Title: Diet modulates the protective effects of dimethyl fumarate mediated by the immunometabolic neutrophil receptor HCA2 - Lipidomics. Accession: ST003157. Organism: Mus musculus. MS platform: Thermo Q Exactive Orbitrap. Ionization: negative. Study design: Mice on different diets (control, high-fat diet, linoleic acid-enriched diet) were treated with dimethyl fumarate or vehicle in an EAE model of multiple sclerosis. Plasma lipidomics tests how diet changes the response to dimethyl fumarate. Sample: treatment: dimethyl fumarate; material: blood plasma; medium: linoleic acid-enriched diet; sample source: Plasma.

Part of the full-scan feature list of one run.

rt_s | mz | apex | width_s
985 | 544.883 | 5.4e4 | 23
985 | 565.127 | 5.3e4 | 18
985 | 990.680 | 5.2e4 | 20
985 | 326.904 | 5.0e4 | 13
985 | 462.880 | 5.0e4 | 31
985 | 608.811 | 4.9e4 | 23
985 | 673.878 | 4.2e4 | 28
985 | 690.815 | 4.1e4 | 23
987 | 784.623 | 3.2e5 | 20
987 | 394.891 | 1.8e5 | 45
987 | 408.908 | 9.5e4 | 17
987 | 612.871 | 7.7e4 | 17
987 | 734.830 | 7.1e4 | 28
987 | 852.613 | 7.0e4 | 23
987 | 680.859 | 6.7e4 | 28
987 | 486.851 | 6.3e4 | 50
987 | 748.847 | 5.6e4 | 29
987 | 554.839 | 4.4e4 | 31
987 | 802.820 | 3.8e4 | 25
990 | 806.610 | 4.2e5 | 15
990 | 972.740 | 1.1e5 | 12
990 | 820.649 | 9.6e4 | 20
990 | 1086.734 | 7.0e4 | 9
990 | 982.731 | 5.2e4 | 20
990 | 1010.579 | 4.0e4 | 20
993 | 1018.746 | 1.8e5 | 12
993 | 678.643 | 1.3e5 | 15
993 | 724.648 | 1.2e5 | 29
993 | 914.651 | 1.2e5 | 10
993 | 786.635 | 8.6e4 | 18
993 | 732.594 | 8.3e4 | 12
993 | 654.606 | 5.7e4 | 15
994 | 791.539 | 6.9e5 | 12
994 | 736.648 | 4.5e5 | 12
994 | 781.510 | 3.7e5 | 12
994 | 940.800 | 3.4e5 | 10
994 | 885.710 | 3.4e5 | 18
994 | 808.521 | 2.3e5 | 12
994 | 706.637 | 2.3e5 | 10
994 | 774.528 | 1.6e5 | 12
994 | 1163.754 | 1.5e5 | 24
994 | 774.560 | 1.3e5 | 12
994 | 776.560 | 1.1e5 | 10
994 | 982.637 | 9.3e4 | 10
994 | 805.551 | 7.5e4 | 10
994 | 1234.520 | 6.1e4 | 10
994 | 728.539 | 6.0e4 | 12
994 | 769.649 | 5.7e4 | 10
994 | 771.480 | 5.5e4 | 10
994 | 1219.856 | 5.4e4 | 10
994 | 1122.769 | 5.2e4 | 29
994 | 636.596 | 4.0e4 | 10
994 | 608.600 | 3.8e4 | 15
994 | 1185.736 | 3.8e4 | 12
997 | 826.680 | 6.8e5 | 10
997 | 826.597 | 6.5e5 | 12
997 | 872.684 | 6.5e5 | 15
997 | 894.585 | 2.7e5 | 12
997 | 962.572 | 2.5e5 | 12
997 | 832.610 | 2.2e5 | 85
997 | 940.671 | 1.8e5 | 10
997 | 1030.560 | 1.7e5 | 12
997 | 1098.547 | 1.3e5 | 18
997 | 900.671 | 1.1e5 | 19
997 | 729.545 | 1.1e5 | 15
997 | 1032.744 | 9.5e4 | 13
997 | 1166.534 | 8.2e4 | 12
997 | 953.698 | 6.8e4 | 15
997 | 1008.661 | 4.7e4 | 27
997 | 1021.685 | 4.3e4 | 12
997 | 964.663 | 4.2e4 | 10
1002 | 688.603 | 8.6e5 | 12
1002 | 715.622 | 4.9e5 | 12
1002 | 896.677 | 2.8e5 | 19
1002 | 766.620 | 1.2e5 | 12
1002 | 1095.751 | 3.9e4 | 18
1005 | 656.577 | 8.7e5 | 14
1005 | 808.624 | 5.4e5 | 14
1005 | 765.522 | 4.6e5 | 12
1005 | 914.689 | 2.8e5 | 17
1005 | 742.659 | 2.1e5 | 12
1005 | 882.706 | 2.0e5 | 12
1005 | 862.657 | 1.8e5 | 27
1005 | 734.592 | 1.5e5 | 12
1005 | 680.620 | 1.4e5 | 16
1005 | 946.808 | 1.3e5 | 12
1005 | 947.814 | 1.3e5 | 12
1005 | 784.506 | 1.0e5 | 21
1005 | 876.610 | 1.0e5 | 16
1005 | 962.688 | 9.5e4 | 12
1005 | 891.718 | 6.5e4 | 9
1005 | 1121.766 | 6.2e4 | 28
1005 | 1176.670 | 4.7e4 | 14
1009 | 1674.383 | 8.2e5 | 14
1009 | 1267.615 | 7.2e5 | 17
1009 | 1742.369 | 6.2e5 | 14
1009 | 1810.357 | 5.8e5 | 14
1009 | 1005.623 | 5.0e5 | 16
1009 | 941.697 | 4.7e5 | 14
1009 | 1878.345 | 4.5e5 | 14
